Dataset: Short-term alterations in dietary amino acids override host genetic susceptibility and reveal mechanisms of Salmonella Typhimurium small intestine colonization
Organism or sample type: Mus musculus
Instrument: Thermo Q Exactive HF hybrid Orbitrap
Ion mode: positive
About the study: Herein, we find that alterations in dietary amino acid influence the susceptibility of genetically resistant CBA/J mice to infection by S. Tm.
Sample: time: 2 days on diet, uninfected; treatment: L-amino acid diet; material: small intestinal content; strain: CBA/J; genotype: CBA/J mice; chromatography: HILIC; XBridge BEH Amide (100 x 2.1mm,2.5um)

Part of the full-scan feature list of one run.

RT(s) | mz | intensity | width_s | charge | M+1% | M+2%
553 | 260.172 | 1.6e6 | 5 | - | - | -
553 | 197.101 | 1.1e6 | 7 | - | - | -
553 | 364.730 | 5.9e5 | 5 | - | - | -
554 | 244.166 | 3.1e6 | 7 | 1 | 13 | -
554 | 175.126 | 1.0e6 | 6 | - | - | -
554 | 157.108 | 6.2e5 | 2 | - | - | -
554 | 317.218 | 6.1e5 | 6 | - | - | -
555 | 175.115 | 3.2e6 | 1 | - | - | -
555 | 347.177 | 6.0e5 | 5 | 2 | 45 | -
556 | 400.145 | 1.5e6 | 5 | 1 | 15 | -
556 | 529.382 | 5.7e5 | 5 | - | - | -
556 | 265.195 | 2.4e6 | 5 | 2 | 25 | -
556 | 490.287 | 8.9e5 | 7 | - | - | -
556 | 605.289 | 5.8e5 | 5 | - | - | -
557 | 492.309 | 5.4e5 | 4 | 2 | 43 | -
557 | 543.398 | 2.6e6 | 5 | 1 | 26 | -
557 | 414.236 | 1.9e6 | 6 | 3 | 66 | -
557 | 435.294 | 6.2e5 | 6 | 2 | 54 | -
557 | 157.080 | 2.0e6 | 6 | - | - | -
557 | 339.221 | 7.2e5 | 5 | - | - | -
557 | 373.226 | 6.7e5 | 5 | - | - | -
558 | 315.203 | 1.2e6 | 16 | - | - | -
558 | 657.320 | 9.2e5 | 5 | - | - | -
558 | 329.164 | 6.4e5 | 4 | 2 | 29 | -
558 | 134.045 | 7.2e5 | 12 | - | - | -
558 | 445.277 | 7.4e5 | 6 | - | - | -
559 | 333.213 | 3.3e6 | 5 | 1 | 15 | -
559 | 343.209 | 6.7e5 | 7 | - | - | -
559 | 374.240 | 1.7e6 | 4 | - | - | -
559 | 74.096 | 3.2e6 | 11 | - | - | -
560 | 503.282 | 5.9e5 | 9 | - | - | -
560 | 459.292 | 5.7e5 | 4 | - | - | -
560 | 518.829 | 1.3e6 | 6 | 2 | 55 | -
560 | 278.123 | 6.1e5 | 4 | - | - | -
560 | 291.179 | 5.6e5 | 4 | 2 | 29 | -
560 | 373.219 | 9.6e5 | 6 | 1 | 17 | -
560 | 403.230 | 8.6e5 | 4 | 1 | 23 | -
560 | 475.287 | 5.6e5 | 6 | 1 | 24 | -
560 | 461.272 | 1.7e6 | 5 | 1 | 20 | -
561 | 247.104 | 6.8e5 | 4 | - | - | -
561 | 528.788 | 6.5e5 | 4 | 1 | 22 | -
561 | 184.073 | 3.5e6 | 6 | - | - | -
561 | 272.172 | 1.3e6 | 9 | 1 | 12 | -
561 | 330.196 | 6.4e5 | 6 | - | - | -
562 | 487.287 | 9.0e5 | 6 | - | - | -
562 | 519.314 | 7.1e5 | 5 | - | - | -
562 | 175.116 | 6.1e5 | 1 | - | - | -
562 | 74.096 | 2.7e6 | 3 | - | - | -
562 | 663.854 | 1.2e6 | 5 | 2 | 59 | -
563 | 520.255 | 1.2e6 | 5 | 1 | 23 | -
563 | 388.255 | 1.0e6 | 6 | 1 | 25 | -
563 | 899.956 | 5.8e5 | 5 | - | - | -
563 | 899.704 | 5.8e5 | 4 | 2 | 94 | -
563 | 184.073 | 3.5e6 | 3 | - | - | -
563 | 502.307 | 7.6e5 | 6 | - | - | -
563 | 757.901 | 6.0e5 | 4 | - | - | -
564 | 870.475 | 1.3e6 | 5 | - | - | -
564 | 773.446 | 5.9e5 | 3 | 2 | 81 | -
564 | 292.114 | 5.9e5 | 4 | - | - | -
564 | 246.181 | 3.7e6 | 5 | 1 | 13 | -
564 | 446.261 | 5.6e5 | 6 | 1 | 29 | -
564 | 501.303 | 3.6e6 | 6 | - | - | -
564 | 148.110 | 2.9e6 | 5 | 1 | 9 | -
564 | 869.472 | 2.7e6 | 5 | - | - | -
564 | 102.091 | 6.4e5 | 6 | - | - | -
564 | 426.246 | 5.7e5 | 9 | - | - | -
565 | 293.218 | 2.7e6 | 5 | - | - | -
565 | 169.095 | 1.0e6 | 5 | - | - | -
565 | 146.662 | 7.1e5 | 6 | - | - | -
565 | 213.135 | 6.2e5 | 2 | - | - | -
565 | 112.076 | 9.0e5 | 6 | - | - | -
565 | 147.566 | 7.0e5 | 6 | - | - | -
565 | 510.254 | 5.9e5 | 4 | - | - | -
565 | 816.169 | 5.4e5 | 4 | 2 | 85 | -
565 | 476.271 | 7.0e5 | 6 | - | - | -
566 | 74.096 | 2.7e6 | 2 | - | - | -
566 | 174.135 | 1.2e6 | 5 | - | - | -
566 | 631.315 | 5.8e5 | 4 | - | - | -
566 | 347.229 | 1.7e6 | 5 | 1 | 17 | -
566 | 638.294 | 3.3e6 | 6 | - | - | -
566 | 638.545 | 1.7e6 | 6 | - | - | -
566 | 608.327 | 9.1e5 | 2 | 2 | 51 | -
566 | 638.795 | 8.5e5 | 3 | - | - | -
566 | 400.718 | 8.1e5 | 6 | - | - | -
566 | 442.203 | 6.5e5 | 7 | 1 | 27 | -
567 | 147.116 | 2.0e6 | 3 | - | - | -
567 | 616.341 | 1.1e6 | 5 | - | - | -
567 | 147.110 | 1.8e6 | 3 | - | - | -
567 | 640.008 | 9.5e5 | 5 | - | - | -
567 | 639.340 | 1.3e6 | 6 | - | - | -
568 | 265.195 | 8.0e5 | 6 | 2 | 28 | -
568 | 1011.840 | 6.2e5 | 4 | - | - | -
568 | 375.224 | 3.0e6 | 5 | - | - | -
568 | 844.507 | 1.9e6 | 5 | 1 | 43 | 11
568 | 515.319 | 1.6e6 | 6 | 1 | 23 | -
568 | 639.674 | 1.4e6 | 5 | - | - | -
568 | 1012.091 | 1.2e6 | 5 | 2 | 92 | -
568 | 356.156 | 6.9e5 | 6 | - | - | -
569 | 809.875 | 6.6e5 | 3 | - | - | -
569 | 1012.342 | 1.5e6 | 4 | - | - | -
569 | 423.761 | 6.4e5 | 6 | - | - | -
569 | 184.073 | 2.5e6 | 13 | - | - | -
569 | 406.212 | 2.2e6 | 5 | 1 | 17 | -
569 | 1012.843 | 7.2e5 | 7 | - | - | -
569 | 810.276 | 5.5e5 | 5 | - | - | -
569 | 317.193 | 2.6e6 | 6 | 1 | 15 | -
569 | 372.224 | 7.0e5 | 7 | - | - | -
570 | 432.245 | 9.8e5 | 6 | 1 | 25 | -
570 | 810.075 | 6.8e5 | 5 | - | - | -
570 | 115.087 | 1.6e6 | 5 | 1 | 6 | -
571 | 461.272 | 1.3e6 | 7 | - | - | -
571 | 374.215 | 1.0e6 | 5 | - | - | -
571 | 490.251 | 6.8e5 | 5 | - | - | -
571 | 345.213 | 2.6e6 | 10 | 1 | 18 | -
571 | 521.239 | 1.2e6 | 5 | 1 | 23 | -
571 | 285.119 | 2.9e6 | 6 | - | - | -
571 | 299.135 | 1.3e6 | 6 | 1 | 13 | -
571 | 448.276 | 9.1e5 | 5 | 1 | 22 | -
571 | 373.219 | 5.9e5 | 7 | - | - | -
571 | 532.309 | 5.9e5 | 10 | - | - | -
572 | 361.219 | 5.4e5 | 6 | 1 | 22 | -
572 | 538.949 | 5.3e5 | 6 | - | - | -
572 | 679.876 | 1.4e6 | 6 | 2 | 80 | -
572 | 432.256 | 6.7e5 | 6 | 1 | 19 | -
572 | 556.320 | 5.7e5 | 6 | 1 | 27 | -
572 | 434.238 | 1.2e6 | 5 | - | - | -
572 | 546.325 | 1.2e6 | 5 | 1 | 28 | -
572 | 431.261 | 2.3e6 | 8 | - | - | -
572 | 329.193 | 9.9e5 | 5 | 1 | 14 | -
572 | 741.045 | 6.8e5 | 4 | - | - | -
573 | 387.198 | 6.2e5 | 6 | - | - | -
573 | 479.605 | 1.0e6 | 5 | 3 | 77 | -
573 | 434.739 | 5.5e5 | 5 | - | - | -
573 | 664.362 | 1.6e6 | 5 | 1 | 29 | -
573 | 718.904 | 1.0e6 | 5 | 2 | 81 | -
573 | 262.103 | 7.0e5 | 6 | - | - | -
574 | 487.287 | 9.1e5 | 6 | 1 | 21 | -
574 | 719.383 | 8.9e5 | 6 | 3 | 128 | -
574 | 1005.090 | 6.8e5 | 4 | 2 | 100 | -
574 | 740.711 | 6.2e5 | 5 | 1 | 40 | -
574 | 222.656 | 8.7e5 | 5 | 2 | 21 | -
575 | 390.235 | 5.3e5 | 9 | - | - | -
575 | 774.909 | 1.4e6 | 5 | 2 | 75 | -
575 | 404.250 | 9.2e5 | 6 | 1 | 21 | -
575 | 462.256 | 7.4e5 | 10 | - | - | -
575 | 877.430 | 6.5e5 | 5 | - | - | -
576 | 522.203 | 1.3e6 | 8 | - | - | -
576 | 454.241 | 9.1e5 | 4 | 1 | 20 | -
576 | 376.146 | 8.1e5 | 5 | 1 | 15 | -
576 | 746.584 | 5.7e5 | 6 | - | - | -
576 | 389.214 | 1.4e6 | 5 | - | - | -
576 | 274.140 | 1.1e6 | 13 | - | - | -
576 | 476.271 | 1.4e6 | 5 | 1 | 23 | -
576 | 359.204 | 1.1e6 | 7 | 1 | 19 | -
576 | 580.329 | 6.0e5 | 5 | - | - | -
576 | 876.762 | 5.7e5 | 5 | 3 | 130 | -
577 | 260.053 | 1.3e6 | 5 | 1 | 7 | -
577 | 397.256 | 1.3e6 | 6 | 1 | 21 | -
577 | 475.287 | 9.7e5 | 7 | 1 | 23 | -
577 | 932.728 | 5.5e5 | 5 | 2 | 82 | -
577 | 746.384 | 5.4e5 | 5 | - | - | -
577 | 670.706 | 1.4e6 | 5 | 3 | 104 | -
577 | 579.827 | 9.7e5 | 5 | 1 | 21 | -
577 | 308.527 | 7.6e5 | 5 | 3 | 56 | -
577 | 416.251 | 5.5e5 | 6 | - | - | -
578 | 278.123 | 7.8e5 | 14 | - | - | -
578 | 383.204 | 6.1e5 | 5 | - | - | -
578 | 278.087 | 3.6e6 | 11 | 1 | 10 | -
578 | 408.763 | 1.1e6 | 5 | 2 | 42 | -
579 | 488.283 | 9.4e5 | 6 | - | - | -
579 | 402.235 | 6.8e5 | 7 | 1 | 20 | -
579 | 438.235 | 1.8e6 | 5 | 1 | 25 | -
579 | 479.948 | 9.3e5 | 4 | 3 | 76 | -
579 | 297.101 | 7.8e5 | 12 | - | - | -
579 | 319.198 | 6.3e5 | 5 | - | - | -
579 | 408.235 | 5.6e5 | 7 | 2 | 41 | -
579 | 599.364 | 1.0e6 | 6 | 1 | 25 | -
580 | 685.375 | 2.4e6 | 5 | 2 | 65 | -
580 | 386.214 | 1.2e6 | 6 | 1 | 16 | -
580 | 502.298 | 6.8e5 | 6 | - | - | -
580 | 303.177 | 1.2e6 | 10 | 1 | 14 | -
580 | 599.865 | 6.6e5 | 6 | - | - | -
580 | 688.842 | 5.6e5 | 5 | 2 | 71 | -
581 | 415.242 | 1.4e6 | 7 | 2 | 39 | -
581 | 445.277 | 1.1e6 | 6 | 1 | 26 | -
581 | 700.326 | 9.6e5 | 5 | 1 | 31 | -
581 | 431.236 | 7.7e5 | 5 | 1 | 19 | -
581 | 417.246 | 1.2e6 | 6 | - | - | -
581 | 489.267 | 5.3e5 | 9 | - | - | -
581 | 787.431 | 1.3e6 | 6 | 1 | 41 | 11
581 | 475.251 | 1.4e6 | 5 | 1 | 23 | -
582 | 360.224 | 2.1e6 | 5 | 1 | 15 | -
582 | 257.124 | 1.3e6 | 4 | 1 | 13 | -
582 | 436.259 | 1.9e6 | 5 | 2 | 43 | -
583 | 361.208 | 8.1e5 | 4 | 1 | 16 | -
583 | 347.204 | 1.0e6 | 6 | - | - | -
583 | 533.804 | 6.9e5 | 6 | 2 | 87 | -
583 | 378.248 | 2.8e6 | 5 | 2 | 33 | -
584 | 331.198 | 1.5e6 | 6 | - | - | -
584 | 374.240 | 1.2e6 | 5 | 1 | 17 | -
584 | 534.055 | 8.2e5 | 4 | 2 | 35 | -
584 | 574.333 | 7.8e5 | 5 | 2 | 58 | -
584 | 712.405 | 6.6e5 | 5 | - | - | -
584 | 711.402 | 2.1e6 | 5 | 3 | 115 | -
584 | 754.439 | 5.9e5 | 5 | - | - | -
584 | 375.199 | 2.1e6 | 4 | 1 | 16 | -
585 | 836.674 | 5.7e5 | 4 | - | - | -
585 | 275.171 | 4.1e6 | 6 | 1 | 10 | 43
585 | 517.273 | 8.6e5 | 5 | 1 | 22 | 35
585 | 727.700 | 7.5e5 | 3 | 1 | 35 | -
585 | 835.922 | 6.0e5 | 4 | 2 | 141 | -
585 | 571.315 | 2.0e6 | 6 | 2 | 52 | -
585 | 664.319 | 7.2e5 | 4 | 2 | 60 | -
585 | 559.320 | 5.4e5 | 5 | - | - | -
585 | 208.653 | 1.1e6 | 6 | 2 | 21 | -
585 | 416.298 | 1.1e6 | 5 | 1 | 25 | -
585 | 836.172 | 8.7e5 | 3 | - | - | -
585 | 650.335 | 7.6e5 | 5 | 1 | 32 | -
586 | 661.351 | 1.1e6 | 5 | 1 | 32 | -
586 | 444.304 | 9.7e5 | 6 | 1 | 20 | -
586 | 728.034 | 7.4e5 | 6 | 3 | 69 | -
586 | 828.670 | 5.4e5 | 6 | 2 | 77 | -
587 | 314.171 | 6.1e5 | 6 | - | - | -
587 | 335.703 | 1.1e6 | 5 | 2 | 28 | -
587 | 243.109 | 4.2e6 | 5 | 1 | 10 | -
587 | 481.240 | 7.6e5 | 5 | 1 | 22 | -
587 | 457.204 | 5.5e5 | 6 | 1 | 21 | -
588 | 397.256 | 1.4e6 | 6 | 1 | 20 | -
588 | 532.309 | 1.3e6 | 5 | 1 | 23 | -
588 | 432.220 | 8.6e5 | 6 | 1 | 22 | -
588 | 233.138 | 6.6e5 | 4 | - | - | -
588 | 404.225 | 6.3e5 | 6 | 1 | 19 | -
588 | 989.903 | 5.8e5 | 3 | - | - | -
588 | 989.503 | 5.8e5 | 5 | - | - | -
589 | 953.721 | 3.2e6 | 6 | - | - | -
589 | 358.208 | 3.7e6 | 7 | 1 | 20 | -
589 | 763.379 | 3.1e6 | 6 | - | - | -
589 | 635.983 | 2.0e6 | 6 | 2 | 55 | -
589 | 257.179 | 1.1e6 | 9 | 2 | 24 | -
589 | 417.229 | 6.8e5 | 5 | - | - | -
589 | 954.222 | 1.6e6 | 6 | - | - | -
589 | 636.150 | 2.1e6 | 6 | - | - | -
589 | 763.579 | 1.7e6 | 6 | - | - | -
589 | 522.814 | 1.5e6 | 5 | 2 | 49 | -
589 | 319.161 | 1.1e6 | 15 | - | - | -
589 | 635.816 | 1.1e6 | 5 | 1 | 29 | -
589 | 271.104 | 5.8e5 | 5 | - | - | -
590 | 416.225 | 3.8e6 | 5 | - | - | -
590 | 763.178 | 3.7e6 | 6 | - | - | -
590 | 762.978 | 3.6e6 | 5 | - | - | -
590 | 447.256 | 1.2e6 | 8 | 1 | 23 | -
590 | 636.651 | 6.1e5 | 5 | - | - | -
590 | 305.165 | 5.8e5 | 5 | - | - | -
590 | 513.351 | 5.5e5 | 9 | - | - | -
590 | 399.144 | 2.8e6 | 6 | - | - | -
590 | 953.971 | 2.6e6 | 6 | - | - | -
590 | 762.777 | 1.9e6 | 6 | 1 | 48 | -
590 | 636.317 | 1.6e6 | 5 | - | - | -
590 | 954.473 | 7.2e5 | 7 | - | - | -
590 | 989.703 | 6.7e5 | 4 | - | - | -
591 | 953.470 | 3.2e6 | 6 | - | - | -
591 | 474.267 | 2.2e6 | 5 | - | - | -
591 | 156.077 | 1.9e6 | 4 | - | - | -
591 | 953.219 | 1.4e6 | 6 | - | - | -
591 | 403.230 | 1.1e6 | 5 | - | - | -
591 | 684.255 | 1.2e6 | 9 | - | - | -
592 | 422.276 | 3.7e6 | 5 | 1 | 23 | 3
592 | 285.119 | 1.2e6 | 5 | 1 | 14 | -
592 | 333.177 | 6.9e5 | 5 | 1 | 19 | -
592 | 337.184 | 6.2e5 | 3 | - | - | -
592 | 319.197 | 3.3e6 | 5 | - | - | -
592 | 211.642 | 1.6e6 | 5 | 2 | 28 | -
592 | 487.360 | 2.8e6 | 5 | - | - | -
592 | 479.788 | 2.3e6 | 5 | 2 | 50 | -
592 | 361.183 | 1.5e6 | 4 | - | - | -
592 | 337.159 | 6.8e5 | 5 | - | - | -
592 | 374.214 | 5.7e5 | 6 | 1 | 20 | -
592 | 347.192 | 3.1e6 | 5 | 1 | 16 | -
592 | 244.184 | 1.5e6 | 6 | - | - | -
592 | 445.252 | 5.8e5 | 6 | - | - | -
593 | 462.287 | 9.0e5 | 7 | 1 | 23 | -
593 | 488.364 | 6.3e5 | 6 | - | - | -
593 | 574.319 | 6.0e5 | 5 | 1 | 25 | -
593 | 337.183 | 6.9e5 | 2 | - | - | -
593 | 333.188 | 1.6e6 | 6 | 1 | 16 | -
593 | 446.258 | 6.4e5 | 4 | - | - | -
593 | 279.155 | 5.3e5 | 7 | - | - | -
594 | 668.883 | 1.1e6 | 6 | 2 | 84 | -
594 | 472.166 | 7.2e5 | 9 | - | - | -
594 | 712.391 | 6.3e5 | 6 | 3 | 134 | -
594 | 446.592 | 5.9e5 | 4 | - | - | -
595 | 388.292 | 2.2e6 | 5 | 1 | 19 | -
595 | 672.295 | 8.2e5 | 4 | 1 | 33 | -
595 | 194.650 | 7.8e5 | 5 | 2 | 18 | -
595 | 320.218 | 2.3e6 | 5 | - | - | -
595 | 715.387 | 1.1e6 | 5 | - | - | -
595 | 495.272 | 1.8e6 | 4 | 2 | 53 | -
595 | 270.120 | 1.8e6 | 5 | - | - | -
595 | 300.119 | 7.8e5 | 15 | - | - | -
595 | 74.096 | 3.2e6 | 33 | - | - | -
595 | 303.177 | 2.4e6 | 5 | 1 | 14 | -
595 | 953.514 | 9.0e5 | 5 | 3 | 135 | -
596 | 715.638 | 1.5e6 | 6 | 2 | 56 | -
596 | 433.740 | 1.8e6 | 5 | 2 | 45 | -
596 | 208.653 | 8.8e5 | 5 | - | - | -
596 | 388.219 | 8.3e5 | 6 | 1 | 24 | -
597 | 416.298 | 8.8e5 | 5 | - | - | -
597 | 420.245 | 5.7e5 | 6 | - | - | -
597 | 715.889 | 1.4e6 | 6 | - | - | -
597 | 434.261 | 7.1e5 | 5 | 1 | 22 | -
597 | 205.138 | 3.8e6 | 1 | 1 | 4 | -
597 | 517.275 | 2.5e6 | 6 | 1 | 19 | -
597 | 293.700 | 7.6e5 | 4 | 2 | 40 | -
597 | 186.124 | 5.3e5 | 5 | - | - | -
597 | 254.653 | 7.1e5 | 9 | - | - | -
598 | 319.133 | 3.9e6 | 15 | 1 | 9 | -
598 | 337.221 | 1.7e6 | 5 | 2 | 39 | -
598 | 376.219 | 9.8e5 | 9 | - | - | -
598 | 514.305 | 7.1e5 | 4 | 3 | 68 | -
598 | 552.278 | 5.8e5 | 6 | 3 | 58 | -
598 | 205.132 | 5.4e5 | 5 | - | - | -
598 | 517.777 | 1.3e6 | 6 | 2 | 36 | -
599 | 405.209 | 9.4e5 | 6 | - | - | -
599 | 362.203 | 6.3e5 | 5 | - | - | -
599 | 515.341 | 5.3e5 | 4 | - | - | -
599 | 258.174 | 3.1e6 | 5 | 2 | 27 | -
599 | 337.160 | 1.1e6 | 9 | - | - | -
599 | 551.943 | 8.0e5 | 3 | 1 | 16 | -
600 | 373.214 | 8.9e5 | 6 | - | - | -
600 | 607.631 | 5.5e5 | 5 | - | - | -
600 | 156.077 | 1.8e6 | 4 | - | - | -
600 | 654.294 | 7.7e5 | 14 | - | - | -
600 | 910.441 | 6.9e5 | 5 | 2 | 91 | -
600 | 285.119 | 2.1e6 | 5 | 1 | 13 | -
600 | 461.272 | 8.5e5 | 9 | - | - | -
600 | 374.214 | 6.3e5 | 5 | - | - | -
601 | 243.109 | 1.9e6 | 5 | - | - | -
601 | 337.159 | 1.3e6 | 4 | - | - | -
601 | 333.177 | 1.3e6 | 6 | 1 | 16 | -
602 | 156.077 | 1.6e6 | 21 | - | - | -
602 | 397.261 | 1.0e6 | 6 | - | - | -
602 | 265.176 | 9.5e5 | 13 | - | - | -
602 | 596.351 | 5.6e5 | 4 | 1 | 29 | -
602 | 205.118 | 6.1e5 | 4 | - | - | -
603 | 405.198 | 7.5e5 | 5 | 1 | 20 | -
603 | 737.367 | 7.2e5 | 4 | - | - | -
603 | 386.167 | 7.1e5 | 6 | - | - | -
603 | 445.313 | 6.1e5 | 6 | - | - | -
603 | 591.345 | 2.0e6 | 6 | - | - | -
603 | 267.156 | 7.9e5 | 5 | 1 | 15 | -
604 | 305.182 | 3.7e6 | 7 | - | - | -
604 | 349.208 | 1.5e6 | 5 | - | - | -
605 | 338.169 | 3.0e6 | 18 | - | - | -
605 | 204.134 | 2.4e6 | 2 | - | - | -
605 | 303.177 | 2.0e6 | 5 | 1 | 12 | -
605 | 84.292 | 1.4e6 | 17 | - | - | -
605 | 591.846 | 1.3e6 | 6 | 2 | 39 | -
605 | 673.336 | 1.3e6 | 10 | 1 | 30 | -
605 | 757.385 | 1.0e6 | 5 | 2 | 93 | -
605 | 244.171 | 2.9e6 | 5 | 2 | 26 | -
605 | 488.257 | 2.0e6 | 5 | 1 | 20 | -
605 | 84.292 | 6.5e5 | 17 | - | - | -
605 | 431.236 | 1.3e6 | 5 | 1 | 16 | -
605 | 390.209 | 9.5e5 | 6 | - | - | -
605 | 559.295 | 7.6e5 | 9 | 1 | 28 | -
605 | 130.098 | 7.1e5 | 15 | - | - | -
605 | 377.203 | 1.5e6 | 5 | 1 | 20 | -
606 | 194.650 | 2.6e6 | 5 | - | - | -
606 | 487.335 | 2.3e6 | 6 | 1 | 22 | -
606 | 351.164 | 7.8e5 | 6 | 2 | 42 | -
606 | 474.268 | 5.8e5 | 6 | - | - | -
606 | 337.187 | 6.7e5 | 7 | - | - | -
606 | 290.146 | 1.2e6 | 5 | - | - | -
606 | 276.175 | 1.0e6 | 8 | - | - | -
606 | 745.096 | 7.5e5 | 4 | - | - | -
606 | 710.898 | 6.7e5 | 5 | 2 | 81 | -
606 | 487.215 | 6.4e5 | 6 | 1 | 27 | -
607 | 360.199 | 3.7e6 | 6 | 1 | 17 | -
607 | 337.182 | 1.1e6 | 15 | 1 | 26 | -
607 | 195.151 | 6.2e5 | 3 | - | - | -
607 | 346.208 | 1.4e6 | 6 | - | - | -
607 | 744.761 | 6.1e5 | 6 | 1 | 59 | -
608 | 362.203 | 1.5e6 | 6 | - | - | -
608 | 309.176 | 6.5e5 | 10 | - | - | -
608 | 337.162 | 7.5e5 | 4 | - | - | -
608 | 309.155 | 7.4e5 | 6 | - | - | -
609 | 805.389 | 5.6e5 | 8 | 2 | 78 | -
609 | 222.656 | 5.4e5 | 4 | 2 | 20 | -
610 | 310.163 | 9.2e5 | 6 | - | - | -
610 | 401.061 | 5.7e5 | 4 | - | - | -
610 | 347.167 | 9.7e5 | 5 | 1 | 18 | -
610 | 641.027 | 5.5e5 | 4 | 3 | 105 | -
611 | 262.140 | 1.4e6 | 6 | 1 | 11 | -
611 | 391.193 | 8.5e5 | 8 | - | - | -
611 | 434.224 | 5.3e5 | 8 | - | - | -
611 | 376.219 | 9.9e5 | 5 | - | - | -
611 | 84.081 | 8.6e5 | 14 | - | - | -
611 | 251.160 | 2.7e6 | 14 | - | - | -
612 | 291.130 | 2.1e6 | 5 | 1 | 11 | -
612 | 230.168 | 7.0e5 | 5 | - | - | -
